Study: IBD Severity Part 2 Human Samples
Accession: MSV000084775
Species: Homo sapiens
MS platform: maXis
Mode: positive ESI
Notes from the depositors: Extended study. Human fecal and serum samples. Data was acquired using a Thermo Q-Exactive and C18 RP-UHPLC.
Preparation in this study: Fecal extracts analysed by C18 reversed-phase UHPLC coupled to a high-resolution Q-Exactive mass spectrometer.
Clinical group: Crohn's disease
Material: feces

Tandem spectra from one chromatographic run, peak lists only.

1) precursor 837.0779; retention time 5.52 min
MZ | RelativeIntensity
373.2732 | 79
426.3244 | 57
427.3181 | 16
429.2498 | 16
431.2773 | 999
432.2813 | 223
433.2823 | 25
449.2889 | 64
450.2864 | 21
632.4091 | 41
632.9174 | 18
633.4136 | 23
817.5803 | 41
818.5953 | 22

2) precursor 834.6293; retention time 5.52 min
MZ | RelativeIntensity
355.2616 | 129
373.2774 | 96
374.2784 | 55
426.3246 | 57
429.2710 | 16
431.2774 | 999
432.2839 | 112
449.2819 | 48
450.2837 | 26
465.2629 | 22
681.8670 | 16
790.4224 | 16
817.5814 | 16

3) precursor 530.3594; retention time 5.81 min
MZ | RelativeIntensity
324.8885 | 376
512.3301 | 999

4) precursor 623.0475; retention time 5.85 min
MZ | RelativeIntensity
331.9549 | 77
351.9647 | 49
353.9561 | 51
393.9703 | 167
413.9797 | 94
415.9747 | 115
455.9904 | 166
475.9943 | 180
477.9896 | 363
540.0083 | 999
541.0123 | 150
558.0166 | 317

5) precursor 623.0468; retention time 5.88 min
MZ | RelativeIntensity
289.9423 | 57
331.9543 | 84
351.9597 | 64
354.9427 | 44
393.9704 | 206
413.9768 | 112
415.9770 | 94
455.9875 | 161
457.9817 | 62
475.9951 | 231
477.9884 | 384
540.0063 | 999
541.0092 | 119
558.0151 | 275

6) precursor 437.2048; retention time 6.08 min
MZ | RelativeIntensity
266.0458 | 999

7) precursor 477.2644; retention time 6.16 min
MZ | RelativeIntensity
82.9482 | 32
395.2227 | 147
413.2361 | 157
414.2388 | 87
415.2457 | 43
431.2469 | 912
432.2504 | 273
449.2581 | 999
450.2624 | 432
451.2632 | 86
467.2689 | 173
468.2767 | 46

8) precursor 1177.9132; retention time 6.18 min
MZ | RelativeIntensity
339.2696 | 22
357.2796 | 999
358.2828 | 260
359.2861 | 33
375.2901 | 387
376.2939 | 102
393.3008 | 93
394.3038 | 27
749.5724 | 47
750.5758 | 27
767.5817 | 29
785.5922 | 272
786.5956 | 145
787.5997 | 47

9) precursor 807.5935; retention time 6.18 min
MZ | RelativeIntensity
357.2798 | 435
358.2834 | 117
359.2849 | 18
415.2824 | 999
416.2861 | 280
417.2892 | 37
431.2473 | 34
433.2932 | 216
434.2975 | 66
449.2582 | 77
450.2629 | 23
787.5174 | 32
788.5240 | 20
805.5302 | 63

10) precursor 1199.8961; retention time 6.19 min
MZ | RelativeIntensity
357.2795 | 98
415.2828 | 999
416.2856 | 245
417.2899 | 41
433.2925 | 220
434.2971 | 53
611.4286 | 107
611.9294 | 72
612.4319 | 34
804.5657 | 24
805.0680 | 28
807.5742 | 397
808.5782 | 207
809.5813 | 56

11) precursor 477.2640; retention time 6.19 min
MZ | RelativeIntensity
357.2830 | 23
395.2263 | 138
396.2275 | 25
413.2369 | 293
414.2391 | 68
415.2402 | 15
431.2484 | 742
432.2505 | 210
433.2528 | 36
449.2571 | 999
450.2613 | 267
451.2627 | 67
467.2676 | 175
468.2698 | 48

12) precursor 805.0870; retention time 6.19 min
MZ | RelativeIntensity
355.2650 | 12
357.2797 | 514
358.2823 | 138
359.2863 | 24
375.2901 | 24
415.2827 | 999
416.2863 | 214
417.2890 | 23
433.2929 | 242
434.2963 | 45
590.4092 | 12
769.5171 | 12
787.5212 | 52
788.5213 | 23

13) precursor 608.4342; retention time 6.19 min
MZ | RelativeIntensity
195.1386 | 20
247.1708 | 26
275.2024 | 22
339.2699 | 28
355.2650 | 20
357.2797 | 999
358.2825 | 267
359.2850 | 36
415.2817 | 61
431.2473 | 130
432.2508 | 29
449.2581 | 339
450.2623 | 85
467.2678 | 55

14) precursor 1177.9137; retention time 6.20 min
MZ | RelativeIntensity
339.2690 | 21
357.2799 | 999
358.2830 | 260
359.2864 | 36
375.2905 | 373
376.2941 | 96
393.3007 | 93
394.3046 | 23
749.5718 | 44
750.5759 | 23
767.5831 | 27
785.5930 | 246
786.5967 | 135
787.5994 | 36

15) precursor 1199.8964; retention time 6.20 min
MZ | RelativeIntensity
357.2796 | 104
358.2837 | 26
415.2827 | 999
416.2868 | 257
417.2886 | 42
433.2931 | 236
434.2962 | 57
611.4289 | 94
611.9307 | 77
612.4308 | 33
805.5281 | 23
807.5744 | 387
808.5792 | 203
809.5810 | 55

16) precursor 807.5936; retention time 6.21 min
MZ | RelativeIntensity
357.2798 | 394
358.2828 | 117
359.2872 | 18
415.2825 | 999
416.2861 | 291
417.2892 | 43
431.2472 | 31
433.2924 | 219
434.2967 | 63
449.2581 | 69
450.2601 | 18
467.2686 | 18
787.5172 | 34
805.5303 | 54

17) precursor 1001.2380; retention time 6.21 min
MZ | RelativeIntensity
357.2794 | 999
358.2841 | 313
415.2826 | 296
590.9108 | 160
611.4280 | 675
611.9293 | 512
612.4323 | 151
778.0570 | 149
787.0586 | 189
795.5604 | 225
796.0651 | 238
804.5678 | 347
805.0687 | 345
805.5562 | 284

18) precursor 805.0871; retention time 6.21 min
MZ | RelativeIntensity
357.2798 | 469
358.2829 | 130
359.2850 | 12
375.2894 | 18
415.2825 | 999
416.2861 | 197
417.2874 | 21
433.2923 | 224
434.2957 | 41
572.3997 | 11
769.5093 | 12
787.5181 | 46
788.5188 | 24
789.5269 | 12

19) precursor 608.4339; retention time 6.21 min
MZ | RelativeIntensity
275.2006 | 29
339.2693 | 26
355.2643 | 14
357.2796 | 999
358.2822 | 264
359.2867 | 42
415.2827 | 73
416.2850 | 15
431.2504 | 112
432.2501 | 34
449.2584 | 301
450.2611 | 91
467.2696 | 68
468.2767 | 19

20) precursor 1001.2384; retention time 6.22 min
MZ | RelativeIntensity
357.2799 | 999
358.2835 | 285
415.2822 | 294
611.4278 | 567
611.9295 | 376
612.4323 | 146
786.5602 | 150
787.5556 | 159
795.5601 | 220
796.0631 | 178
804.5670 | 300
805.0685 | 267
805.5416 | 239
806.5383 | 135

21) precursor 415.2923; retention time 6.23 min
MZ | RelativeIntensity
107.0851 | 275
109.1002 | 375
121.1022 | 419
133.1010 | 319
135.1178 | 649
147.1167 | 688
161.1336 | 438
195.1375 | 286
275.2002 | 538
357.2803 | 999
358.2854 | 322
395.2278 | 874
396.2305 | 431
413.2367 | 943

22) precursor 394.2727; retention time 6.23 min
MZ | RelativeIntensity
121.1000 | 169
135.1200 | 161
149.1317 | 155
161.1315 | 151
175.1465 | 183
181.1218 | 148
195.1397 | 165
201.1626 | 185
215.1810 | 202
243.2156 | 136
247.1722 | 98
275.2056 | 156
357.2797 | 999
358.2848 | 258

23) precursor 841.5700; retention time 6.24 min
MZ | RelativeIntensity
357.2784 | 291
358.2832 | 104
428.1987 | 125
431.2479 | 217
447.2257 | 98
449.2586 | 999
450.2674 | 231
467.2633 | 139
582.8832 | 114
618.3940 | 136
627.8937 | 100
823.5377 | 359
824.5415 | 186
825.5599 | 151

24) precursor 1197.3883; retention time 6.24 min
MZ | RelativeIntensity
415.2821 | 366
416.2883 | 98
433.2901 | 98
434.2992 | 25
611.4345 | 29
611.9243 | 32
796.0627 | 26
804.5704 | 26
805.0723 | 40
805.5768 | 20
807.5750 | 999
808.5793 | 430
809.5803 | 92
810.5856 | 23

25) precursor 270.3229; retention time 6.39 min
MZ | RelativeIntensity
84.9600 | 68
85.1019 | 49
102.1290 | 100
132.9276 | 66
160.9212 | 99
184.2070 | 116
186.2214 | 999
187.2249 | 129

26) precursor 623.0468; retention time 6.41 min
MZ | RelativeIntensity
289.9461 | 47
329.9573 | 45
331.9546 | 64
351.9593 | 74
393.9704 | 179
395.9666 | 67
413.9794 | 113
415.9745 | 154
455.9883 | 128
475.9940 | 210
477.9901 | 358
540.0063 | 999
541.0073 | 152
558.0172 | 275

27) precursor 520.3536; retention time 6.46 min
MZ | RelativeIntensity
86.0973 | 214
104.1074 | 287
124.9994 | 69
181.0295 | 52
184.0740 | 999
337.2757 | 55
449.2570 | 66

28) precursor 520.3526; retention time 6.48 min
MZ | RelativeIntensity
58.9617 | 17
60.0816 | 16
81.0710 | 15
86.0965 | 138
104.1072 | 350
109.1007 | 15
124.9997 | 111
166.0639 | 19
181.0283 | 18
184.0740 | 999
185.0765 | 64
337.2791 | 34
338.2767 | 15
502.3364 | 31

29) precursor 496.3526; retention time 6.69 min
MZ | RelativeIntensity
86.0973 | 92
90.9765 | 14
98.9851 | 13
104.1076 | 304
105.1127 | 31
125.0002 | 123
162.9195 | 14
184.0738 | 999
185.0771 | 36
186.0806 | 20
258.1132 | 32
313.2716 | 60
314.2807 | 16
478.3336 | 18

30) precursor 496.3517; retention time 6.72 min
MZ | RelativeIntensity
71.0736 | 14
71.0854 | 15
86.0965 | 111
87.0999 | 11
104.1072 | 318
105.1092 | 18
124.9995 | 70
184.0742 | 999
185.0769 | 36
222.9443 | 11
258.1089 | 20
313.2719 | 38
400.8560 | 13
478.3308 | 50

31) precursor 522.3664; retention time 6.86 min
MZ | RelativeIntensity
86.0953 | 99
104.1077 | 320
125.0017 | 38
184.0742 | 999
185.0775 | 76
258.1258 | 39
262.9316 | 34
270.3275 | 31
504.3159 | 30
504.3412 | 34

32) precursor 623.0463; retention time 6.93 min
MZ | RelativeIntensity
125.9923 | 54
289.9452 | 61
331.9543 | 90
351.9600 | 67
393.9730 | 156
413.9769 | 115
415.9741 | 117
416.9710 | 47
455.9890 | 162
475.9947 | 208
477.9903 | 394
540.0063 | 999
541.0065 | 111
558.0146 | 397

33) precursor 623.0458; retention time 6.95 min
MZ | RelativeIntensity
289.9455 | 54
331.9530 | 97
349.9680 | 50
351.9603 | 86
393.9709 | 154
413.9777 | 148
415.9731 | 133
455.9870 | 205
457.9881 | 75
475.9951 | 238
477.9888 | 378
540.0075 | 999
541.0093 | 133
558.0172 | 362

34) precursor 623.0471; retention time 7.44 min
MZ | RelativeIntensity
289.9460 | 55
331.9514 | 94
351.9613 | 60
353.9586 | 58
393.9702 | 108
413.9810 | 52
415.9740 | 113
455.9879 | 137
457.9818 | 53
475.9957 | 162
477.9898 | 380
540.0058 | 999
541.0071 | 113
558.0152 | 312

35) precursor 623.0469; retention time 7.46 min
MZ | RelativeIntensity
291.9410 | 45
331.9543 | 58
351.9606 | 56
393.9690 | 105
413.9790 | 93
415.9700 | 108
455.9867 | 138
457.9823 | 59
475.9950 | 171
477.9915 | 348
540.0062 | 999
541.0112 | 106
558.0172 | 317
602.0291 | 52

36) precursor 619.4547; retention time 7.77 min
MZ | RelativeIntensity
289.9429 | 53
329.9586 | 39
331.9521 | 63
351.9631 | 55
393.9718 | 178
395.9691 | 43
413.9784 | 150
415.9709 | 169
455.9872 | 155
475.9953 | 185
477.9898 | 348
540.0060 | 999
541.0113 | 117
558.0174 | 287

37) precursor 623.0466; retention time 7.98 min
MZ | RelativeIntensity
331.9563 | 94
351.9581 | 63
393.9708 | 166
413.9772 | 128
415.9725 | 119
455.9867 | 194
457.9788 | 52
475.9951 | 159
477.9913 | 355
540.0066 | 999
541.0130 | 89
558.0170 | 307

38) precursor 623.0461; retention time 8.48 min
MZ | RelativeIntensity
125.9926 | 50
331.9544 | 74
333.9509 | 53
393.9706 | 156
413.9759 | 87
415.9737 | 89
455.9859 | 139
457.9864 | 51
475.9940 | 126
477.9900 | 348
478.9843 | 66
540.0059 | 999
541.0090 | 165
558.0208 | 225

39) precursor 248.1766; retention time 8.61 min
MZ | RelativeIntensity
107.0586 | 70
107.0922 | 46
116.9656 | 48
124.0879 | 999
125.0914 | 183
148.0875 | 346
149.0918 | 84
189.1118 | 62

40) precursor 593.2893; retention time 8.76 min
MZ | RelativeIntensity
80.9480 | 305
184.8894 | 309
360.2396 | 281
460.2169 | 281
473.2351 | 281
533.2592 | 999
534.2598 | 409
542.0123 | 276

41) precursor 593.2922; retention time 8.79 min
MZ | RelativeIntensity
118.9592 | 677
533.2484 | 999
534.2609 | 956

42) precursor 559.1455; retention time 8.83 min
MZ | RelativeIntensity
81.0726 | 897
90.9776 | 999
184.8871 | 948
225.0594 | 897
347.9731 | 730

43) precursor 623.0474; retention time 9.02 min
MZ | RelativeIntensity
125.9947 | 53
331.9551 | 87
333.9543 | 45
393.9708 | 191
413.9759 | 122
415.9727 | 139
455.9868 | 189
457.9791 | 54
475.9943 | 247
477.9911 | 365
540.0073 | 999
541.0112 | 168
558.0190 | 282
559.0236 | 51

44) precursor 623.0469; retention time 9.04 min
MZ | RelativeIntensity
269.9371 | 44
289.9434 | 56
331.9539 | 92
351.9616 | 80
393.9709 | 159
413.9772 | 109
415.9751 | 83
455.9872 | 171
457.9836 | 48
475.9974 | 171
477.9891 | 432
540.0056 | 999
541.0107 | 80
558.0173 | 290

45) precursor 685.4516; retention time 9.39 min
MZ | RelativeIntensity
80.9489 | 999
683.3926 | 759

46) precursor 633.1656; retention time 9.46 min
MZ | RelativeIntensity
90.9768 | 399
184.8912 | 411
224.8818 | 266
225.0440 | 302
235.1718 | 262
285.0160 | 302
299.0703 | 399
301.0714 | 306
356.0710 | 431
357.0683 | 999
358.0721 | 540
359.0722 | 282
432.0970 | 254
447.1160 | 258

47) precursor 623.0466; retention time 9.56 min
MZ | RelativeIntensity
125.9923 | 45
287.9488 | 46
331.9520 | 102
353.9599 | 51
393.9714 | 174
413.9771 | 79
415.9741 | 96
455.9883 | 173
475.9922 | 176
477.9893 | 338
540.0066 | 999
541.0097 | 119
558.0198 | 281

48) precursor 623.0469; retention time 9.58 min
MZ | RelativeIntensity
289.9467 | 53
331.9548 | 80
351.9589 | 49
353.9636 | 51
393.9690 | 174
413.9759 | 131
415.9742 | 105
455.9848 | 205
475.9926 | 186
477.9872 | 335
478.9865 | 78
540.0074 | 999
541.0090 | 107
558.0198 | 331

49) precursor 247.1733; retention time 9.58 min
MZ | RelativeIntensity
66.0346 | 58
107.0629 | 135
124.0879 | 999
125.0910 | 55
148.0873 | 266
165.1153 | 78

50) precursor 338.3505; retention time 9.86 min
MZ | RelativeIntensity
69.0708 | 781
71.0864 | 323
79.0553 | 438
81.0709 | 385
83.0864 | 999
93.0699 | 446
95.0859 | 603
97.0660 | 472
97.1014 | 430
107.0863 | 548
111.0804 | 340
114.0916 | 500
121.1014 | 378
135.1171 | 505

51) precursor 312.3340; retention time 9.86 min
MZ | RelativeIntensity
83.0882 | 219
88.0764 | 999
93.0693 | 181
95.0842 | 326
97.1013 | 200
100.0775 | 263
102.0919 | 714
111.0793 | 211
114.0913 | 301
121.0993 | 224
143.0079 | 194
184.8881 | 287
191.1797 | 192
256.2615 | 189

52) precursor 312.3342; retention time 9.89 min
MZ | RelativeIntensity
83.0852 | 633
88.0759 | 999
93.0691 | 411
95.0890 | 252
97.0661 | 287
97.1017 | 484
102.0915 | 781
109.0999 | 266
110.1020 | 221
116.1077 | 608
130.1280 | 325
144.1362 | 218
172.1689 | 252

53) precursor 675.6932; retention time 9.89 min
MZ | RelativeIntensity
97.1015 | 39
114.0933 | 40
125.1320 | 31
135.1169 | 45
149.1319 | 70
212.2018 | 43
226.2187 | 33
303.3048 | 130
304.3080 | 37
321.3151 | 207
322.3170 | 63
338.3421 | 999
339.3462 | 224
340.3486 | 35

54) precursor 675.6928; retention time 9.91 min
MZ | RelativeIntensity
97.1021 | 52
111.1168 | 44
114.0928 | 35
125.1331 | 33
128.1076 | 42
135.1184 | 36
156.1382 | 32
170.1531 | 43
303.3057 | 133
304.3070 | 34
321.3152 | 241
322.3212 | 49
338.3423 | 999
339.3456 | 242

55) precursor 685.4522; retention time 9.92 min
MZ | RelativeIntensity
200.8601 | 648
284.8110 | 999
312.7726 | 746
360.3300 | 835

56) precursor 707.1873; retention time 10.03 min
MZ | RelativeIntensity
284.8149 | 561
357.0660 | 561
360.0400 | 552
363.2644 | 599
371.1008 | 999
551.3447 | 676
705.4507 | 733

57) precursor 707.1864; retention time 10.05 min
MZ | RelativeIntensity
223.0675 | 577
224.0684 | 304
225.0191 | 315
227.0398 | 365
284.8188 | 322
299.0670 | 415
300.0623 | 480
355.0706 | 824
356.0778 | 591
357.0697 | 999
361.0270 | 379
431.0905 | 519
448.1181 | 398
704.5419 | 276

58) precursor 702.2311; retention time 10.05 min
MZ | RelativeIntensity
223.0638 | 337
285.0114 | 162
297.0844 | 164
299.0610 | 414
300.0678 | 144
341.0196 | 167
355.0712 | 999
356.0695 | 398
357.0694 | 240
358.0728 | 132
359.0313 | 297
371.1008 | 293
429.0854 | 295
431.0872 | 150

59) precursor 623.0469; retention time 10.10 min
MZ | RelativeIntensity
289.9468 | 51
331.9535 | 66
351.9597 | 53
353.9519 | 51
393.9733 | 185
413.9789 | 104
415.9765 | 138
455.9868 | 220
475.9913 | 167
477.9900 | 422
478.9803 | 46
540.0066 | 999
541.0059 | 122
558.0153 | 303

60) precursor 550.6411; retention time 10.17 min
MZ | RelativeIntensity
80.9467 | 620
267.1226 | 568
284.8130 | 525
298.3491 | 775
377.2707 | 594
547.3561 | 999

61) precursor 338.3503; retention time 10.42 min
MZ | RelativeIntensity
69.0707 | 945
81.0701 | 539
83.0863 | 999
93.0701 | 653
95.0852 | 401
97.0646 | 612
97.1025 | 761
100.0762 | 695
107.0864 | 600
109.1009 | 389
111.0800 | 370
114.0909 | 311
121.1023 | 556
135.1159 | 432

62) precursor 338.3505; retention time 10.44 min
MZ | RelativeIntensity
69.0705 | 971
79.0550 | 417
81.0697 | 407
83.0857 | 999
93.0704 | 480
95.0860 | 625
97.0646 | 527
97.1015 | 680
100.0764 | 691
107.0864 | 641
109.1011 | 545
111.0808 | 498
121.1012 | 680
135.1171 | 495

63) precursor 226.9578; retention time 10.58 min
MZ | RelativeIntensity
98.9627 | 198
102.9568 | 132
114.9561 | 428
115.9649 | 178
116.9721 | 999
117.9604 | 147
117.9791 | 248
118.9680 | 432
126.9678 | 276
127.9755 | 150
128.9632 | 161
132.9670 | 263
148.0883 | 207
148.9615 | 149

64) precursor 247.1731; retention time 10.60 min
MZ | RelativeIntensity
106.0646 | 45
107.0613 | 112
108.0629 | 53
124.0868 | 999
125.0905 | 126
148.0882 | 145
194.8691 | 49
228.9049 | 43

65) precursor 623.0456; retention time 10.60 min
MZ | RelativeIntensity
351.9611 | 74
393.9706 | 207
413.9738 | 78
415.9711 | 187
455.9879 | 156
457.9838 | 73
475.9956 | 138
477.9890 | 355
478.9789 | 60
540.0059 | 999
541.0031 | 155
558.0172 | 308
559.0198 | 49

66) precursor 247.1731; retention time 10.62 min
MZ | RelativeIntensity
66.0362 | 47
76.9334 | 77
83.0634 | 62
107.0606 | 188
124.0874 | 999
135.9699 | 66
148.0923 | 114
149.0858 | 49
165.1127 | 64

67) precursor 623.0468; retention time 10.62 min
MZ | RelativeIntensity
289.9434 | 67
331.9557 | 65
351.9565 | 54
353.9552 | 49
393.9707 | 160
413.9783 | 103
415.9711 | 91
455.9825 | 98
475.9928 | 167
477.9890 | 303
478.9845 | 49
540.0057 | 999
541.0051 | 118
558.0157 | 301

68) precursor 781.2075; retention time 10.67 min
MZ | RelativeIntensity
281.0499 | 328
298.0880 | 277
299.0636 | 720
301.0646 | 429
355.0728 | 967
356.0684 | 999
357.0691 | 914
358.0650 | 295
359.0315 | 275
360.0300 | 565
361.0237 | 494
371.1034 | 427
372.1022 | 501
373.0987 | 464

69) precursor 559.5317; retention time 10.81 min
MZ | RelativeIntensity
80.9501 | 643
82.9448 | 542
90.9761 | 609
203.9073 | 500
216.9307 | 601
226.9509 | 626
245.0813 | 660
253.1054 | 999
262.9167 | 491
532.3185 | 508

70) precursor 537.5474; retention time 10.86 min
MZ | RelativeIntensity
281.2964 | 147
282.2800 | 999
283.2831 | 292
299.3063 | 178
318.7946 | 200
336.8019 | 270
354.8203 | 81
363.7899 | 80
381.7960 | 268
408.7857 | 202
426.7959 | 218
444.8085 | 88
453.7863 | 141
471.7932 | 134

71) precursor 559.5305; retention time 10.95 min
MZ | RelativeIntensity
80.9472 | 643
90.9767 | 999
170.9609 | 360
184.8863 | 423
191.0253 | 513
216.9251 | 283
297.0102 | 257

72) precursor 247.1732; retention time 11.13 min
MZ | RelativeIntensity
66.0340 | 48
83.0607 | 68
107.0603 | 115
118.9680 | 19
124.0870 | 999
125.0903 | 77
135.9700 | 79
148.0875 | 153
165.1145 | 34

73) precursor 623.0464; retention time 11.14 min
MZ | RelativeIntensity
274.9354 | 57
290.9262 | 52
323.1462 | 65
331.9564 | 114
393.9707 | 163
413.9722 | 65
415.9712 | 152
455.9869 | 127
457.9852 | 66
475.9955 | 154
477.9909 | 374
540.0060 | 999
541.0073 | 186
558.0132 | 224

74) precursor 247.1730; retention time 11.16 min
MZ | RelativeIntensity
66.0372 | 42
83.0604 | 32
107.0618 | 101
124.0874 | 999
125.0907 | 86
148.0863 | 153
149.0898 | 25
165.1118 | 29

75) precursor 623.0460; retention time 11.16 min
MZ | RelativeIntensity
158.9639 | 50
216.9255 | 83
226.9525 | 60
289.9435 | 58
331.9513 | 79
393.9686 | 154
413.9783 | 79
415.9731 | 117
455.9884 | 67
475.9957 | 87
477.9892 | 398
540.0052 | 999
541.0093 | 82
558.0173 | 329

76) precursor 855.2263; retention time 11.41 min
MZ | RelativeIntensity
216.9224 | 435
226.9556 | 515
286.0134 | 230
299.0673 | 674
300.0610 | 355
355.0719 | 953
356.0735 | 999
357.0683 | 640
358.0695 | 239
372.1022 | 349
373.0984 | 481
375.0900 | 257
417.0239 | 218
430.0895 | 677

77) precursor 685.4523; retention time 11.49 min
MZ | RelativeIntensity
80.9477 | 537
216.9272 | 456
218.9177 | 462
226.9512 | 999
278.8051 | 431
281.1374 | 400
295.1451 | 587
311.1544 | 387
330.8423 | 356
338.8480 | 387

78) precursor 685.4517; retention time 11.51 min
MZ | RelativeIntensity
80.9489 | 486
120.9879 | 598
158.9598 | 500
216.9251 | 999
226.9552 | 729
295.0920 | 414

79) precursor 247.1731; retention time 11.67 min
MZ | RelativeIntensity
66.0332 | 57
83.0620 | 109
84.0635 | 34
107.0609 | 123
108.0644 | 23
124.0877 | 999
125.0906 | 104
145.9686 | 21
148.0872 | 169
149.0868 | 21
165.1142 | 104

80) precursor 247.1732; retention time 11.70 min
MZ | RelativeIntensity
66.0342 | 22
83.0611 | 111
84.0676 | 13
93.9592 | 13
107.0597 | 77
124.0872 | 999
125.0904 | 78
148.0868 | 185
149.0910 | 14
165.1160 | 40
234.1142 | 14

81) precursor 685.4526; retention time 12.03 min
MZ | RelativeIntensity
158.9625 | 219
190.9200 | 239
216.9232 | 705
226.9505 | 999
281.1315 | 233
282.8925 | 260
397.2393 | 239
683.4011 | 195

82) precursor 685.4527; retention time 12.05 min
MZ | RelativeIntensity
216.9246 | 999
218.9180 | 251
226.9558 | 331
284.8230 | 218
309.1657 | 215
352.8969 | 235
647.0141 | 205
683.4192 | 202

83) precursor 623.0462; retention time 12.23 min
MZ | RelativeIntensity
90.9752 | 82
158.9643 | 144
216.9228 | 325
226.9503 | 237
331.9518 | 107
352.8994 | 75
393.9710 | 227
455.9875 | 97
457.9827 | 90
475.9945 | 118
477.9903 | 317
540.0056 | 999
541.0115 | 203
558.0147 | 363

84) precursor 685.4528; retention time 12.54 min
MZ | RelativeIntensity
80.9490 | 233
90.9770 | 175
129.9882 | 167
158.9643 | 345
176.9767 | 201
216.9247 | 800
218.9198 | 379
226.9506 | 999
259.0915 | 167
284.9026 | 167
310.9979 | 178
437.1977 | 167
683.4330 | 193
683.6298 | 186

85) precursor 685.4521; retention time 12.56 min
MZ | RelativeIntensity
90.9796 | 414
106.9510 | 347
107.9675 | 398
158.9645 | 305
189.0546 | 311
197.0756 | 352
216.9223 | 782
218.9161 | 482
226.9560 | 999
243.9418 | 300
251.1284 | 357
309.0636 | 362
683.3741 | 590

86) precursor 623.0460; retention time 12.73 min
MZ | RelativeIntensity
80.9485 | 77
90.9780 | 77
158.9620 | 81
216.9249 | 98
226.9542 | 235
393.9691 | 184
415.9734 | 131
455.9858 | 172
457.9961 | 81
475.9987 | 280
477.9950 | 169
540.0049 | 999
558.0127 | 181
559.0193 | 114

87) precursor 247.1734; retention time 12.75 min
MZ | RelativeIntensity
66.0336 | 34
83.0608 | 85
107.0606 | 112
108.0649 | 22
124.0880 | 999
125.0902 | 50
135.9728 | 14
145.9673 | 13
148.0869 | 231
149.0907 | 31
165.1146 | 66

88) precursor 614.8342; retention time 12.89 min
MZ | RelativeIntensity
64.9779 | 187
80.9482 | 615
82.9458 | 261
90.9769 | 999
107.9676 | 160
148.9825 | 169
158.9644 | 641
161.0191 | 114
184.8881 | 92
206.8950 | 91
216.9229 | 691
218.9188 | 132
226.9519 | 415
309.1738 | 104

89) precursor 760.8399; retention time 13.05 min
MZ | RelativeIntensity
158.9641 | 111
174.9483 | 53
216.9225 | 427
226.9520 | 999
289.1191 | 54
292.9615 | 78
352.8975 | 149
354.8967 | 96
362.9259 | 149
420.8876 | 174
422.8820 | 96
430.9220 | 82
488.8709 | 78
490.8762 | 54

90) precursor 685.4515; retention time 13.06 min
MZ | RelativeIntensity
80.9497 | 240
158.9655 | 161
216.9231 | 841
218.9167 | 185
226.9530 | 999
294.9401 | 99
352.2314 | 109
352.9005 | 238
395.0724 | 112
683.6243 | 143

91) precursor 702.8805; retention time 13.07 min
MZ | RelativeIntensity
90.9768 | 209
158.9639 | 104
192.9194 | 54
200.9524 | 158
216.9228 | 263
226.9530 | 999
227.9555 | 64
294.9345 | 108
296.8768 | 57
353.9161 | 52
362.9280 | 221
397.1512 | 64
400.8210 | 74
430.9158 | 81
